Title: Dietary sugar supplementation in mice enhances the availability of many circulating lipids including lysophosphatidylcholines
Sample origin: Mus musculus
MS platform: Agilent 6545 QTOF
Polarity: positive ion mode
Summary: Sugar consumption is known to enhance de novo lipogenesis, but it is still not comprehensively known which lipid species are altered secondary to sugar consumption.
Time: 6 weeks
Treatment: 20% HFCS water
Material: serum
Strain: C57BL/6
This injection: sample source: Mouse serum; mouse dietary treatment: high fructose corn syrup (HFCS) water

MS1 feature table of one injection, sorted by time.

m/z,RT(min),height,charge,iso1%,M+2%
858.7,10.48,3.8e2,-,-,-
528.4,10.49,4.4e2,-,-,-
312.3,10.56,6.6e2,-,-,-
792.8,10.56,6.4e2,-,-,-
748.8,10.56,5.2e2,-,-,-
456.8,10.56,3.7e2,-,-,-
592.6,10.56,4.2e2,-,-,-
619.6,10.58,1.5e3,1,39,-
293.3,10.58,5.2e2,-,-,-
1301.9,10.60,3.9e2,-,-,-
651.5,10.60,3.6e2,-,-,-
332.3,10.61,1.0e3,1,31,-
591.6,10.61,9.0e2,-,-,-
593.9,10.61,3.6e2,-,-,-
792.8,10.62,6.0e2,-,-,-
304.3,10.63,5.6e2,-,-,-
1300.9,10.63,5.1e2,-,-,-
430.4,10.63,4.0e2,-,-,-
651.0,10.63,3.8e2,-,-,-
524.5,10.65,1.0e3,1,28,-
257.3,10.65,3.9e2,-,-,-
283.3,10.66,1.7e3,-,-,-
383.4,10.67,9.4e2,-,-,-
505.4,10.67,3.5e2,-,-,-
549.9,10.69,3.9e2,-,-,-
423.3,10.70,8.8e2,1,40,-
629.0,10.70,5.3e2,-,-,-
473.4,10.70,3.7e2,-,-,-
1256.9,10.71,6.9e2,1,92,-
458.4,10.72,4.7e2,-,-,-
617.0,10.79,8.3e2,-,-,-
804.5,10.80,4.0e2,-,-,-
484.4,10.80,3.6e2,-,-,-
606.9,10.80,6.8e2,-,-,-
607.4,10.81,4.9e2,-,-,-
682.8,10.81,4.6e2,-,-,-
1212.9,10.83,1.0e3,1,65,-
480.4,10.84,6.9e2,-,-,-
682.0,10.88,5.1e2,-,-,-
792.8,10.89,6.1e2,-,-,-
585.4,10.89,5.6e2,-,-,-
1168.9,10.90,1.5e3,1,61,25
584.9,10.90,8.6e2,-,-,-
748.8,10.91,4.4e2,-,-,-
792.8,10.96,6.5e2,-,-,-
858.7,10.99,3.8e2,-,-,-
1124.8,11.00,2.0e3,1,59,25
562.9,11.00,8.0e2,-,-,-
563.4,11.00,4.6e2,-,-,-
298.3,11.03,1.7e3,-,-,-
299.3,11.05,4.7e2,-,-,-
374.3,11.07,5.9e2,-,-,-
748.8,11.09,4.7e2,-,-,-
1080.8,11.10,2.6e3,1,60,27
540.9,11.10,6.5e2,-,-,-
541.4,11.10,6.3e2,-,-,-
319.3,11.11,1.4e3,1,26,-
358.3,11.11,6.6e2,-,-,-
748.8,11.14,3.6e2,-,-,-
703.5,11.15,3.5e2,-,-,-
716.4,11.16,3.8e2,-,-,-
630.2,11.17,4.6e2,-,-,-
660.5,11.18,4.9e2,-,-,-
816.6,11.18,3.6e2,-,-,-
628.2,11.19,7.9e2,1,58,-
848.5,11.19,4.3e2,-,-,-
519.4,11.21,5.9e2,-,-,-
582.5,11.22,6.6e2,-,-,-
518.9,11.23,7.7e2,-,-,-
723.6,11.23,7.0e2,1,61,-
362.3,11.23,3.8e2,-,-,-
440.5,11.23,3.8e2,-,-,-
681.5,11.24,4.0e2,-,-,-
412.9,11.24,3.6e2,-,-,-
748.8,11.24,4.2e2,-,-,-
748.8,11.27,4.5e2,-,-,-
368.4,11.28,6.0e2,-,-,-
497.4,11.32,5.7e2,-,-,-
496.9,11.33,8.1e2,-,-,-
660.0,11.33,4.3e2,-,-,-
401.3,11.34,4.5e2,-,-,-
214.9,11.34,3.8e2,-,-,-
836.8,11.36,4.6e2,-,-,-
748.8,11.38,5.7e2,-,-,-
224.9,11.38,3.5e2,-,-,-
968.8,11.40,4.1e2,-,-,-
704.5,11.41,3.8e2,-,-,-
484.4,11.42,8.6e2,-,-,-
748.7,11.43,3.9e2,-,-,-
336.3,11.44,1.5e3,1,32,-
474.9,11.44,7.9e2,-,-,-
483.9,11.45,2.1e3,-,-,-
440.5,11.45,7.5e2,-,-,-
716.4,11.45,3.7e2,-,-,-
858.7,11.47,3.6e2,-,-,-
760.5,11.48,4.4e2,-,-,-
804.5,11.50,4.7e2,-,-,-
441.5,11.50,4.0e2,-,-,-
461.4,11.51,8.0e2,-,-,-
792.8,11.51,5.8e2,-,-,-
